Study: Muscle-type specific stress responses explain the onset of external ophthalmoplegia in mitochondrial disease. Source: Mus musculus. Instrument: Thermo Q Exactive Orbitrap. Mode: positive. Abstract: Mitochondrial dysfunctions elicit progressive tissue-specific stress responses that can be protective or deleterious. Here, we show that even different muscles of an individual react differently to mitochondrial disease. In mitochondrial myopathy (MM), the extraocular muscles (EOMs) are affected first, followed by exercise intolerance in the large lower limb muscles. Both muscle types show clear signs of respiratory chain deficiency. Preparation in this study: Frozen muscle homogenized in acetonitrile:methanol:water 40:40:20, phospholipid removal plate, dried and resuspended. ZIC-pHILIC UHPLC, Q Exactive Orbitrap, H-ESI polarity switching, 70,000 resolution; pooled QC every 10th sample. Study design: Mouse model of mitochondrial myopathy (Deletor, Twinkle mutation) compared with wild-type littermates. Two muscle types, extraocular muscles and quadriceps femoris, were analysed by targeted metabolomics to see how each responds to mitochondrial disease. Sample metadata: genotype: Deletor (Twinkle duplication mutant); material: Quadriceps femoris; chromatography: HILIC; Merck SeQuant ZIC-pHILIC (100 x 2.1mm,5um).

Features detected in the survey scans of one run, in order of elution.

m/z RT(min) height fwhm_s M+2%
173.129 4.76 5.5e5 16 -
207.113 4.76 4.9e5 15 -
147.065 4.76 4.7e5 14 -
178.053 4.76 2.3e5 16 -
258.108 4.76 2.0e5 15 -
103.039 4.76 1.5e5 18 -
139.050 4.78 1.5e6 11 -
239.139 4.78 1.0e6 78 -
317.100 4.78 8.8e5 14 -
184.170 4.78 8.2e5 35 -
339.082 4.78 5.3e5 12 -
261.121 4.78 2.0e5 42 -
119.070 4.78 1.9e5 22 -
186.149 4.78 1.5e5 12 -
205.118 4.78 1.4e5 28 -
283.089 4.78 1.4e5 21 -
167.107 4.78 1.4e5 23 -
156.949 4.78 1.3e5 13 -
149.023 4.78 1.3e5 40 -
139.073 4.82 2.3e5 8 -
209.040 4.82 1.3e5 9 -
376.211 4.84 1.4e5 19 -
305.189 4.86 3.1e5 14 -
472.175 4.86 2.2e5 27 -
139.042 4.87 4.0e5 12 -
136.067 4.87 2.7e5 6 -
211.997 4.87 1.6e5 18 -
164.128 4.87 1.3e5 11 -
208.064 4.89 1.7e5 16 -
229.177 4.89 1.3e5 7 -
242.113 4.91 1.6e6 27 -
137.059 4.91 6.0e5 12 -
126.066 4.91 4.6e5 16 -
72.081 4.91 3.5e5 8 -
100.112 4.91 2.2e5 14 -
126.055 4.91 1.3e5 27 -
104.107 4.93 1.8e5 7 -
342.239 4.95 1.0e6 29 -
269.124 4.95 5.1e5 21 -
96.044 4.95 3.8e5 14 -
131.118 4.95 1.4e5 23 -
128.949 4.97 5.3e5 8 -
147.121 4.97 1.9e5 14 -
216.232 4.97 1.8e5 21 -
214.051 4.97 1.6e5 14 -
192.069 4.99 7.5e5 12 -
70.065 4.99 2.7e5 15 -
182.081 4.99 1.8e5 15 -
85.028 4.99 1.5e5 16 -
57.288 4.99 1.5e5 12 -
115.087 4.99 1.3e5 8 -
174.058 5.01 2.4e5 10 -
138.055 5.01 1.5e5 9 -
146.118 5.03 2.0e6 18 -
72.081 5.03 4.8e5 7 -
242.007 5.03 1.4e5 9 -
106.972 5.05 2.5e6 19 -
222.113 5.05 4.8e5 88 -
111.092 5.05 4.3e5 8 -
236.033 5.05 2.4e5 13 -
256.059 5.05 1.9e5 13 -
369.958 5.09 6.6e5 14 -
70.065 5.09 5.7e5 6 -
114.074 5.09 5.0e5 10 -
151.097 5.09 2.4e5 47 -
229.173 5.11 5.9e5 8 -
114.077 5.11 4.7e5 12 -
193.144 5.11 4.5e5 96 -
114.058 5.11 3.3e5 13 -
377.053 5.11 2.7e5 12 -
225.132 5.11 2.5e5 10 -
229.060 5.13 5.9e5 13 -
409.976 5.13 4.8e5 10 -
177.075 5.13 4.0e5 10 -
493.959 5.13 2.2e5 14 -
159.027 5.13 1.7e5 12 -
144.102 5.13 1.4e5 21 -
271.089 5.15 1.5e6 9 -
303.987 5.15 1.1e6 15 -
293.071 5.15 9.1e5 10 -
124.087 5.15 2.1e5 14 -
57.034 5.15 1.7e5 10 -
78.956 5.15 1.4e5 15 -
263.994 5.17 2.8e6 13 -
242.012 5.17 2.5e6 12 -
228.122 5.17 2.0e6 12 -
86.071 5.17 1.3e6 17 -
198.023 5.17 9.2e5 12 -
325.995 5.17 8.6e5 13 -
347.977 5.17 6.3e5 12 -
199.057 5.17 6.1e5 13 -
58.065 5.17 4.9e5 28 -
137.046 5.17 3.6e5 24 -
59.073 5.17 2.9e5 24 -
333.063 5.17 2.4e5 7 -
58.065 5.17 2.0e5 22 -
249.107 5.19 2.4e6 12 -
144.175 5.19 2.4e6 19 -
251.137 5.19 9.4e5 19 -
70.065 5.19 7.8e5 14 -
318.191 5.19 4.7e5 24 -
325.154 5.19 2.9e5 9 -
228.785 5.19 2.6e5 16 -
59.072 5.19 2.1e5 22 -
114.070 5.21 2.7e6 10 -
230.152 5.21 2.6e6 20 -
72.081 5.21 8.0e5 15 -
57.288 5.21 4.7e5 20 -
355.071 5.21 4.5e5 8 -
255.144 5.21 4.4e5 16 -
431.959 5.21 3.1e5 14 -
291.129 5.21 3.0e5 20 -
143.082 5.21 2.9e5 17 -
229.525 5.21 2.0e5 12 -
114.034 5.22 7.7e5 19 -
142.086 5.22 4.9e5 22 -
55.018 5.22 2.3e5 10 -
125.083 5.22 1.8e5 12 -
114.055 5.24 3.5e5 19 -
234.133 5.24 1.5e5 12 -
229.145 5.26 2.7e6 21 -
114.062 5.26 2.1e6 10 -
114.099 5.26 7.7e5 21 -
229.249 5.26 6.5e5 17 -
60.081 5.26 1.9e5 20 -
168.950 5.26 1.6e5 7 -
197.103 5.26 1.6e5 12 -
323.109 5.28 2.7e5 7 -
128.958 5.28 2.2e5 9 -
232.154 5.30 3.7e5 13 -
242.007 5.30 2.8e5 15 -
217.107 5.30 2.1e5 29 -
215.126 5.30 1.8e5 23 -
424.864 5.30 1.6e5 7 -
132.066 5.30 1.3e5 17 -
141.066 5.32 7.4e5 28 -
166.073 5.32 7.3e5 10 -
360.195 5.32 5.3e5 29 -
249.011 5.32 3.1e5 13 -
103.054 5.32 3.0e5 6 -
115.050 5.32 1.9e5 15 -
345.091 5.32 1.9e5 12 -
235.921 5.32 1.5e5 7 -
166.078 5.34 3.3e5 5 -
138.055 5.34 2.7e5 13 -
206.040 5.34 2.1e5 28 -
90.091 5.34 1.8e5 14 -
269.125 5.34 1.5e5 15 -
146.980 5.36 1.6e5 26 -
162.076 5.38 4.2e5 20 -
212.033 5.38 1.6e5 36 -
356.007 5.40 1.1e6 19 -
239.139 5.40 9.4e5 49 -
276.181 5.40 8.5e5 20 -
421.979 5.40 4.5e5 20 -
227.029 5.40 2.4e5 29 -
232.129 5.40 1.7e5 22 -
327.008 5.40 1.6e5 44 -
144.066 5.40 1.3e5 21 -
461.997 5.40 1.3e5 12 -
194.085 5.42 1.1e6 26 -
86.060 5.42 4.0e5 26 -
246.134 5.42 2.7e5 19 -
119.070 5.42 2.5e5 5 -
483.979 5.42 2.4e5 16 -
190.077 5.42 1.3e5 14 -
226.083 5.42 1.2e5 13 -
137.081 5.44 2.6e6 4 -
103.054 5.44 9.3e5 7 -
130.086 5.44 5.8e5 16 -
378.015 5.44 5.6e5 15 -
190.086 5.44 5.2e5 17 -
180.033 5.44 5.2e5 23 -
166.029 5.44 3.0e5 8 -
404.218 5.44 1.7e5 10 -
107.049 5.44 1.6e5 10 -
202.015 5.44 1.4e5 26 -
316.015 5.46 2.0e6 21 -
166.079 5.46 1.2e6 16 -
166.092 5.46 9.5e5 15 -
131.049 5.46 6.1e5 10 -
166.096 5.46 5.2e5 13 -
437.104 5.46 2.4e5 14 -
120.076 5.46 1.9e5 8 -
166.101 5.46 1.9e5 12 -
188.068 5.46 1.7e5 14 -
298.097 5.46 1.4e5 34 -
189.074 5.48 1.4e6 14 -
397.111 5.48 1.2e6 13 -
399.997 5.48 6.1e5 19 -
93.070 5.48 2.6e5 17 -
357.010 5.48 1.5e5 17 -
184.118 5.48 1.3e5 12 -
165.859 5.48 1.3e5 14 -
82.053 5.50 2.9e6 51 -
446.219 5.50 1.4e6 9 -
103.054 5.50 1.1e6 9 -
118.065 5.50 5.8e5 16 -
445.223 5.50 3.9e5 8 -
144.081 5.50 3.5e5 15 -
